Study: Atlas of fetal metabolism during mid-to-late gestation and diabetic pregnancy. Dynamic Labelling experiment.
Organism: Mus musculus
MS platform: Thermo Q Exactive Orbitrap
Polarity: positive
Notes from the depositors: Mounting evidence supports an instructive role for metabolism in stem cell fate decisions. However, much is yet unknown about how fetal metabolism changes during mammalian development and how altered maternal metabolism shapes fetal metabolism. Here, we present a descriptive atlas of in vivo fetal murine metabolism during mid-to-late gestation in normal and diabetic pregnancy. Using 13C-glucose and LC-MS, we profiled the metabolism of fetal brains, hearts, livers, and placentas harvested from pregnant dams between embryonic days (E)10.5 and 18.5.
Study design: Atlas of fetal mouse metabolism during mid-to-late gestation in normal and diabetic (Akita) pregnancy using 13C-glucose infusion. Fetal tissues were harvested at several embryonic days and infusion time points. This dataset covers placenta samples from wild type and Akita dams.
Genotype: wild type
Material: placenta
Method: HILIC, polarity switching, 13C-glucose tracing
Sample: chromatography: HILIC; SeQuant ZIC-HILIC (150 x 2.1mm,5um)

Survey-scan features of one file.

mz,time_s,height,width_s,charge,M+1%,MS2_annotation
86.0605,424,2.9e5,15,-,-,
95.0608,424,1.6e5,236,-,-,
324.1490,424,1.2e5,9,-,-,
198.1234,427,5.5e6,15,1,9,
154.1336,427,1.6e6,15,1,7,
336.0864,427,3.8e5,18,-,-,
130.1590,427,1.1e5,217,-,-,
132.0766,430,2.1e8,9,1,5,
258.1095,430,1.3e8,15,1,9,C8H21NO6P+
90.0553,430,7.0e6,15,1,5,
104.1072,430,3.6e6,15,1,6,
184.0730,430,8.1e5,15,-,-,C5H15NO4P [M]+
284.1056,430,8.0e5,15,1,7,
362.0827,430,7.7e5,15,1,10,
515.2116,430,5.0e5,12,-,-,C16H41N2O12P2+
259.1077,430,4.9e5,18,-,-,
93.0654,430,4.5e5,12,-,-,
389.1786,430,4.4e5,12,-,-,
262.1021,430,3.7e5,12,-,-,
124.9987,430,3.2e5,15,-,-,
361.0866,430,2.4e5,15,-,-,
446.1582,430,2.0e5,15,1,21,
283.1090,430,1.7e5,15,-,-,
98.9835,430,1.3e5,15,-,-,
133.0737,433,2.5e6,18,1,4,
114.0663,433,1.7e6,15,1,4,
132.0717,433,1.5e6,12,-,-,
108.0116,433,1.4e6,12,-,-,
132.0818,433,1.2e6,15,-,-,
258.0982,433,6.9e5,15,-,-,
343.1636,433,3.3e5,18,-,-,
258.0912,433,2.9e5,12,-,-,
115.0504,433,2.3e5,15,-,-,
215.0692,433,2.1e5,12,-,-,
132.0934,433,2.1e5,15,-,-,
132.0595,433,1.9e5,15,-,-,
258.0871,433,1.5e5,21,-,-,
86.0961,433,1.2e5,12,-,-,
126.0220,436,3.3e7,12,1,2,
230.0953,436,3.1e6,15,1,9,Ergothioneine; C9H16N3O2S [M]+
251.0361,436,1.1e6,12,-,-,
186.1057,436,4.3e5,15,-,-,
501.0650,436,3.0e5,15,-,-,
626.0789,436,2.9e5,12,-,-,
167.0482,436,2.0e5,12,-,-,
376.0502,436,2.0e5,15,-,-,
876.1078,436,1.6e5,12,-,-,
751.0925,436,1.3e5,12,-,-,
127.0194,436,1.2e5,16,-,-,
309.1284,439,1.1e6,19,1,23,C11H21N2O8+
129.0660,439,4.5e5,13,-,-,
315.1485,439,3.8e5,13,-,-,
147.0762,442,2.7e7,13,1,9,C5H10N2O3 [M+H]+
131.0532,442,2.7e6,13,1,7,
84.0449,442,2.0e6,10,1,8,
118.0864,442,1.8e6,10,-,-,
110.0272,442,6.9e5,16,-,-,
773.0756,442,2.6e5,22,-,-,
148.0037,442,1.4e5,31,-,-,
523.0463,442,1.3e5,19,-,-,
130.0498,446,2.9e7,13,1,9,
147.0713,446,2.0e5,13,-,-,
147.0825,446,1.8e5,19,-,-,
272.0791,446,1.2e5,19,1,19,
110.0715,449,4.3e5,29,-,-,
150.0862,449,3.6e5,19,-,-,
171.0761,449,2.5e5,19,1,9,
151.0475,449,2.1e5,13,-,-,
148.0733,449,2.0e5,19,-,-,
147.0701,449,1.9e5,13,-,-,
130.0548,449,1.8e5,16,-,-,
189.1231,449,1.6e5,16,-,-,
147.0819,449,1.6e5,16,-,-,
331.1102,449,1.4e5,13,-,-,
152.0315,449,1.2e5,9,-,-,
146.0923,452,2.0e6,12,1,6,
84.0449,452,1.9e6,19,1,8,
160.1078,452,3.5e5,16,-,-,
370.0513,452,1.3e5,16,-,-,
79.0217,455,1.1e6,76,-,-,
133.0603,455,8.2e5,26,-,-,
190.1183,455,3.1e5,28,-,-,
155.0425,455,1.5e5,16,-,-,
173.0919,455,1.3e5,16,-,-,
112.1123,458,3.7e6,305,-,-,C7H14N+
348.0696,458,2.3e6,19,1,10,C10H15N5O7P+
123.0554,458,6.9e5,9,1,8,
136.0617,458,1.5e5,22,-,-,
426.0466,458,1.3e5,16,1,13,
686.0968,458,1.1e5,13,1,21,
260.0735,458,1.1e5,16,1,16,
664.1150,462,1.7e6,16,1,25,
104.0709,462,8.3e5,10,1,6,
559.1570,462,5.4e5,16,1,19,
90.0554,462,3.5e5,16,-,-,
320.2173,462,2.2e5,16,1,22,
332.5611,462,2.2e5,16,2,26,
238.0916,462,1.5e5,16,1,13,
288.0741,465,2.5e6,19,1,15,C8H18NO8S+
126.0220,465,1.1e6,22,-,-,
